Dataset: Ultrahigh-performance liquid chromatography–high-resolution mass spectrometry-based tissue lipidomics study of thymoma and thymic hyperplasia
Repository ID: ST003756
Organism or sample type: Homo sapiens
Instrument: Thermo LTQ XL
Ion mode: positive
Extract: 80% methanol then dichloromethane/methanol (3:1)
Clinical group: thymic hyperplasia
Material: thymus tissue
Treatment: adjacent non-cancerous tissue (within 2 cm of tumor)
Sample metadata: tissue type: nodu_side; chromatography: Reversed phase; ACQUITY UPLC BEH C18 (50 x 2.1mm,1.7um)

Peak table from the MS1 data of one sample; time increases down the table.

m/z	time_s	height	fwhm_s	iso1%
813.082	51	1.5e4	7	-
828.087	51	1.4e4	8	-
463.302	51	1.4e4	6	-
635.156	51	1.4e4	14	-
577.084	51	1.3e4	8	87
507.270	51	1.2e4	4	-
901.136	51	1.2e4	6	-
400.342	52	8.2e4	5	-
530.347	52	7.3e4	5	24
370.295	52	6.9e4	6	18
576.332	52	4.3e4	5	36
600.466	52	4.0e4	6	33
761.549	52	3.9e4	5	61
546.356	52	3.4e4	5	-
644.493	52	3.1e4	5	-
560.415	52	3.0e4	5	31
710.514	52	2.9e4	7	54
637.469	52	2.8e4	8	-
531.272	52	2.6e4	9	-
644.475	52	2.3e4	6	57
688.515	52	2.3e4	6	-
622.461	52	1.9e4	10	76
681.489	52	1.8e4	8	-
878.620	52	1.7e4	6	-
640.792	52	1.4e4	8	-
442.352	52	1.2e4	4	-
586.432	52	1.2e4	10	-
908.146	52	1.2e4	5	-
574.431	52	1.1e4	8	-
662.484	52	1.1e4	6	-
286.311	53	5.5e4	7	-
556.441	53	5.1e4	5	23
516.388	53	3.0e4	5	-
426.357	53	2.6e4	5	-
717.522	53	2.5e4	5	76
688.499	53	2.5e4	6	60
469.326	53	1.9e4	7	-
322.295	53	1.9e4	5	-
103.131	53	1.5e4	19	-
511.301	53	1.5e4	5	-
790.570	53	1.4e4	6	97
654.330	53	1.4e4	5	-
526.409	53	1.3e4	5	-
480.157	53	1.2e4	5	-
468.389	54	1.1e5	5	20
512.415	54	8.1e4	5	18
336.326	54	6.7e4	6	16
397.378	54	4.1e4	5	-
399.394	54	3.2e4	5	-
695.508	54	2.4e4	7	55
312.326	54	2.2e4	6	-
746.542	54	1.9e4	6	61
371.363	54	1.7e4	11	-
835.099	54	1.7e4	5	-
658.508	54	1.6e4	6	-
571.428	54	1.6e4	6	-
125.986	54	1.6e4	18	-
812.578	54	1.6e4	14	-
856.604	54	1.4e4	5	119
524.333	54	1.4e4	5	-
113.107	54	1.3e4	8	-
600.448	54	1.3e4	6	-
673.494	54	1.2e4	6	-
819.588	54	1.1e4	5	-
618.456	54	1.1e4	9	-
326.306	55	6.8e4	5	-
614.482	55	2.5e4	5	-
116.143	55	2.2e4	14	-
295.275	55	1.8e4	5	-
390.276	55	1.6e4	5	-
518.320	55	1.6e4	6	-
724.528	55	1.4e4	6	78
680.501	55	1.3e4	8	-
702.516	55	1.2e4	8	-
797.577	55	1.2e4	6	-
424.363	56	1.1e5	5	16
570.456	56	3.3e4	6	41
703.018	56	1.8e4	6	-
299.306	56	1.3e4	6	-
720.525	56	1.3e4	6	-
651.481	56	1.3e4	7	88
364.342	56	1.2e4	5	-
228.233	56	1.1e4	5	-
530.323	56	1.1e4	5	-
534.451	57	1.0e5	6	29
482.404	57	6.4e4	6	17
526.431	57	6.2e4	5	21
319.284	57	2.7e4	5	-
314.269	57	2.5e4	7	-
629.469	57	1.4e4	5	-
676.499	57	1.4e4	6	-
754.051	57	1.2e4	6	-
370.404	57	1.2e4	6	-
775.565	57	1.1e4	7	76
254.248	58	9.9e4	6	7
463.378	58	7.3e4	6	22
438.378	58	5.9e4	7	14
374.303	58	5.8e4	7	17
533.503	58	4.9e4	6	27
446.419	58	2.3e4	5	-
427.356	58	1.9e4	5	-
445.367	58	1.7e4	7	-
548.369	58	1.5e4	7	-
508.302	58	1.3e4	6	-
632.471	58	1.2e4	6	-
242.248	58	1.2e4	6	-
309.326	58	1.1e4	6	-
312.363	59	1.1e5	6	13
292.285	59	7.0e4	6	-
328.321	59	2.1e4	7	-
275.259	59	1.4e4	6	-
480.344	60	7.6e4	6	17
618.360	60	3.4e4	7	34
485.359	60	2.5e4	7	-
280.270	60	2.4e4	9	-
384.338	60	1.4e4	19	-
601.334	60	5.3e4	6	21
394.352	60	5.3e4	7	-
583.323	60	4.2e4	5	32
263.238	60	3.5e4	7	16
510.354	60	2.0e4	6	-
384.360	60	1.6e4	7	-
661.545	60	1.3e4	7	-
384.334	60	1.3e4	15	-
350.327	61	1.0e5	8	13
617.597	61	5.4e4	7	42
364.216	61	3.6e4	8	17
318.220	61	3.0e4	7	18
581.500	61	2.2e4	7	44
554.175	61	1.7e4	6	-
650.438	61	1.6e4	7	-
643.470	61	1.4e4	7	-
518.367	61	1.1e4	6	-
581.397	61	1.1e4	11	-
482.360	62	6.3e4	7	18
172.116	62	6.2e4	6	-
408.293	62	6.1e4	5	-
377.211	62	2.8e4	6	-
232.173	62	1.7e4	6	-
456.289	62	1.5e4	7	-
464.313	63	7.8e4	7	16
376.319	63	4.5e4	8	21
314.342	63	2.7e4	7	18
584.472	63	2.3e4	7	31
306.301	63	2.1e4	7	-
628.498	63	1.5e4	7	31
508.374	63	1.4e4	7	-
237.092	64	8.5e4	19	-
177.034	64	6.6e4	6	-
428.373	64	4.9e4	7	19
184.073	64	2.5e4	8	-
170.066	64	2.2e4	26	-
496.419	64	2.1e4	9	36
667.478	64	1.6e4	4	-
645.464	64	1.3e4	4	73
689.491	64	1.2e4	5	60
186.044	65	6.2e4	23	-
540.446	65	2.5e4	7	23
452.394	66	2.4e4	11	-
408.368	66	2.1e4	11	-
273.291	67	4.0e4	7	-
382.331	67	1.9e4	19	-
339.345	67	1.8e4	30	-
130.086	67	1.2e4	23	-
524.387	67	1.2e4	8	-
597.512	68	1.2e4	5	-
551.425	69	4.4e4	6	46
563.511	69	2.9e4	9	-
583.413	69	2.5e4	11	55
563.591	69	2.4e4	11	37
563.518	69	2.2e4	12	-
631.524	70	6.0e4	9	40
575.035	70	3.0e4	6	-
327.337	70	2.6e4	10	-
564.580	70	2.5e4	5	-
156.077	70	2.4e4	7	-
199.950	70	2.2e4	4	-
651.524	70	2.1e4	9	-
288.287	70	1.8e4	10	-
169.594	70	1.3e4	9	-
693.570	70	1.3e4	10	-
470.373	70	1.2e4	8	-
299.298	70	1.2e4	10	-
161.107	70	1.1e4	14	-
338.342	71	1.1e5	34	-
918.745	71	5.0e4	7	52
148.060	71	4.1e4	10	-
902.769	71	2.1e4	9	45
637.472	71	2.0e4	7	49
398.434	71	1.4e4	7	-
667.596	71	1.4e4	6	-
283.276	71	1.4e4	11	-
567.418	71	1.3e4	12	-
146.582	71	1.3e4	11	-
799.799	71	1.1e4	10	-
966.268	71	1.1e4	11	-
891.826	71	1.1e4	7	61
287.218	71	1.1e4	7	-
366.231	72	1.1e5	15	-
665.576	72	1.0e5	8	33
